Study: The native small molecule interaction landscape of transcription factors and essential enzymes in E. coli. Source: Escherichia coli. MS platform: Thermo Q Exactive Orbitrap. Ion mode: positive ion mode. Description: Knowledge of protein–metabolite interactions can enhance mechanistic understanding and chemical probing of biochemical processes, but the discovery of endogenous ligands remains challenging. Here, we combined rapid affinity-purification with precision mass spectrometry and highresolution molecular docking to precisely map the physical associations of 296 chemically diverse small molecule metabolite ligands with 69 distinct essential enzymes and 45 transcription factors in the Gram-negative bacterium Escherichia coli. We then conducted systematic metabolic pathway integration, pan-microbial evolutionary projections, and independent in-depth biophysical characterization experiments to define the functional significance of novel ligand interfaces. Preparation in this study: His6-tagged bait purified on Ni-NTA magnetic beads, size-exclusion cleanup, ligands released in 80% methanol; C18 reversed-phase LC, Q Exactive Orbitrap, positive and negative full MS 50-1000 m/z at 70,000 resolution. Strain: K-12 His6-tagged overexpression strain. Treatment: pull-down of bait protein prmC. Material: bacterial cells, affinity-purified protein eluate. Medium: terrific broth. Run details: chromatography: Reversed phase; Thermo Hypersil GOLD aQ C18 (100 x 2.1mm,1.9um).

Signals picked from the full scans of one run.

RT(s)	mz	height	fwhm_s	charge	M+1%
515	567.328	4.7e5	6	-	-
515	285.172	4.3e5	33	-	-
515	542.440	3.6e5	6	-	-
515	249.253	2.7e5	15	-	-
515	121.130	2.2e5	10	-	-
515	693.529	1.9e5	8	-	-
516	317.209	1.1e6	23	-	-
516	333.204	4.6e5	22	-	-
516	269.185	4.5e5	32	-	-
516	421.272	3.4e5	27	-	-
516	194.117	3.0e5	13	-	-
516	118.225	2.9e5	36	-	-
516	546.436	2.7e5	32	-	-
518	118.156	1.9e6	9	-	-
518	301.214	1.0e6	28	-	-
518	118.020	3.7e5	46	-	-
520	776.586	4.3e5	8	-	-
521	285.289	1.8e6	9	1	27
521	748.554	5.8e5	9	1	44
521	141.102	4.1e5	16	-	-
521	118.259	3.9e5	21	-	-
521	405.277	3.1e5	26	-	-
522	688.533	8.5e5	8	1	36
522	487.392	3.9e5	15	-	-
522	820.612	2.8e5	7	-	-
523	644.508	5.8e5	8	-	-
523	792.581	4.0e5	9	-	-
523	164.143	3.0e5	12	-	-
523	518.311	2.4e5	21	-	-
523	705.532	2.2e5	6	-	-
525	732.560	8.3e5	8	1	35
525	321.183	3.4e5	26	-	-
528	235.330	9.3e5	8	-	-
528	516.315	7.5e5	14	-	-
529	118.089	2.1e6	23	-	-
529	235.142	1.5e6	23	-	-
529	118.260	2.9e5	42	-	-
529	1377.090	2.4e5	41	-	-
530	955.729	1.5e6	3	-	-
530	121.130	2.3e5	7	-	-
532	754.418	2.0e6	5	-	-
532	502.413	2.2e5	14	-	-
533	738.423	3.4e6	5	1	55
534	118.157	1.9e6	8	-	-
534	235.333	1.3e6	74	-	-
534	238.245	8.0e5	50	-	-
534	156.078	6.1e5	13	-	-
535	544.457	2.4e5	21	-	-
536	121.130	2.7e5	13	-	-
538	172.132	2.9e5	12	-	-
541	118.087	1.7e6	20	-	-
543	235.330	8.9e5	8	-	-
543	117.986	3.4e5	60	-	-
543	283.173	3.2e5	38	-	-
543	118.162	2.8e5	31	-	-
545	544.503	2.4e5	6	-	-
548	118.157	1.8e6	6	-	-
550	118.091	5.5e5	8	-	-
550	118.020	2.7e5	17	-	-
551	150.127	9.8e5	7	-	-
551	119.160	2.0e5	12	-	-
554	140.104	2.1e6	6	-	-
555	156.078	2.4e6	8	-	-
555	283.173	3.0e5	7	-	-
557	518.310	1.8e5	8	-	-
558	238.246	5.9e5	31	-	-
558	471.410	4.6e5	15	-	-
559	118.152	3.7e5	19	-	-
560	235.336	8.7e5	13	-	-
562	240.222	1.5e5	10	-	-
563	503.399	5.5e5	9	-	-
564	140.104	1.4e6	8	-	-
564	156.078	1.2e6	10	-	-
564	118.259	3.6e5	39	-	-
564	504.391	2.6e5	6	-	-
566	501.406	7.0e5	13	-	-
569	249.253	2.5e5	9	-	-
569	199.216	1.4e5	6	-	-
570	118.088	1.8e6	14	-	-
570	544.457	2.3e5	32	-	-
571	155.154	3.0e5	20	-	-
575	120.131	2.0e5	12	-	-
577	222.148	4.1e5	39	-	-
577	118.225	3.1e5	9	-	-
582	313.320	1.1e6	14	-	-
584	121.130	2.1e5	16	-	-
586	314.324	3.5e5	7	-	-
587	249.253	2.2e5	12	-	-
587	144.138	1.8e5	14	-	-
588	118.095	3.4e5	6	-	-
591	118.259	3.0e5	6	-	-
